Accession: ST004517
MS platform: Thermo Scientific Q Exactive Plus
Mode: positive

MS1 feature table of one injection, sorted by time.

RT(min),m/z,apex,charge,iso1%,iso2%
0.21,89.0597,1.5e6,-,-,-
0.22,114.0912,2.3e6,-,-,-
0.22,88.0757,2.1e6,-,-,-
0.25,113.9635,1.7e6,-,-,-
0.34,88.0756,2.0e6,-,-,-
0.40,114.0912,2.4e6,-,-,-
0.40,88.0756,2.0e6,-,-,-
0.46,89.0596,1.2e6,-,-,-
0.54,113.9636,1.4e6,-,-,-
0.57,88.0757,2.1e6,-,-,-
0.57,89.0597,1.2e6,-,-,-
0.60,170.4445,5.1e5,3,27,-
0.62,86.0963,2.0e6,-,-,-
0.64,101.0245,1.4e6,-,-,-
0.64,138.1073,1.2e6,-,-,-
0.64,202.6285,1.1e6,-,-,-
0.64,129.5940,8.2e5,-,-,-
0.64,199.6106,5.6e5,-,-,-
0.64,178.1079,5.3e5,-,-,-
0.65,142.5894,4.0e6,-,-,-
0.65,207.1106,8.8e5,-,-,-
0.65,195.6207,7.2e5,-,-,-
0.65,235.6214,6.2e5,-,-,-
0.65,143.0910,6.1e5,-,-,-
0.66,139.5270,4.6e6,-,-,-
0.66,94.5466,4.3e6,-,-,-
0.66,103.0502,3.6e6,-,-,-
0.66,130.0860,3.2e6,-,-,-
0.66,260.0099,3.1e6,1,24,29
0.66,423.9541,2.9e6,-,-,-
0.66,118.0347,2.8e6,1,15,13
0.66,182.9619,2.7e6,-,-,-
0.66,124.0410,2.7e6,-,-,-
0.66,141.0507,2.6e6,1,10,22
0.66,283.0259,2.5e6,1,23,36
0.66,286.9581,2.5e6,1,27,41
0.66,105.0031,2.4e6,-,-,-
0.66,92.0439,2.4e6,-,-,-
0.66,99.5310,2.3e6,-,-,-
0.66,268.9477,2.3e6,-,-,-
0.66,167.0126,2.0e6,-,-,-
0.66,170.0460,2.0e6,-,-,-
0.66,147.0713,1.9e6,-,-,-
0.66,400.9382,1.8e6,-,-,-
0.66,424.9552,1.8e6,-,-,-
0.66,201.9731,1.7e6,-,-,-
0.66,202.9702,1.6e6,-,-,-
0.66,88.9902,1.6e6,-,-,-
0.66,251.1599,1.5e6,-,-,-
0.66,140.5258,1.5e6,-,-,-
0.66,425.9521,1.4e6,-,-,-
0.66,142.0348,1.4e6,-,-,-
0.66,87.9935,1.4e6,-,-,-
0.66,100.5475,1.4e6,-,-,-
0.66,140.0273,1.3e6,-,-,-
0.66,156.0139,1.3e6,-,-,-
0.66,149.5972,1.3e6,-,-,-
0.66,257.9768,1.2e6,-,-,-
0.66,337.9688,1.2e6,-,-,-
0.66,147.0304,1.1e6,-,-,-
0.66,187.0561,1.1e6,-,-,-
0.66,309.9741,1.0e6,-,-,-
0.66,216.9504,1.0e6,-,-,-
0.66,81.5207,9.9e5,-,-,-
0.66,94.5434,9.8e5,-,-,-
0.66,355.9794,9.4e5,-,-,-
0.66,245.9945,9.3e5,-,-,-
0.66,95.5454,8.9e5,-,-,-
0.66,269.9483,8.4e5,-,-,-
0.66,91.0446,8.3e5,-,-,-
0.66,168.0504,8.2e5,-,-,-
0.66,184.9594,8.0e5,-,-,-
0.66,298.1870,7.7e5,-,-,-
0.66,124.0242,7.7e5,-,-,-
0.66,311.9718,6.8e5,-,-,-
0.66,270.9449,6.7e5,-,-,-
0.66,156.5925,6.4e5,-,-,-
0.66,191.1154,6.0e5,-,-,-
0.66,104.0490,5.9e5,-,-,-
0.66,187.6414,5.8e5,-,-,-
0.66,165.0507,5.5e5,-,-,-
0.66,192.0615,5.0e5,-,-,-
0.67,221.1493,2.6e6,1,9,-
0.67,149.9527,2.3e6,-,-,-
0.67,143.9967,1.6e6,-,-,-
0.67,239.9664,1.3e6,-,-,-
0.67,128.5193,1.3e6,-,-,-
0.67,231.1394,9.6e5,-,-,-
0.67,263.9329,9.4e5,-,-,-
0.67,109.0809,8.2e5,-,-,-
0.67,126.5944,7.3e5,-,-,-
0.67,153.9483,7.1e5,-,-,-
0.67,113.0838,6.8e5,-,-,-
0.67,265.9297,6.2e5,-,-,-
0.67,192.9760,5.3e5,-,-,-
0.69,234.1447,4.7e6,1,11,-
0.69,102.5707,3.9e6,-,-,-
0.69,261.1555,3.6e6,-,-,-
0.69,275.1710,3.4e6,-,-,-
0.69,138.0892,3.1e6,-,-,-
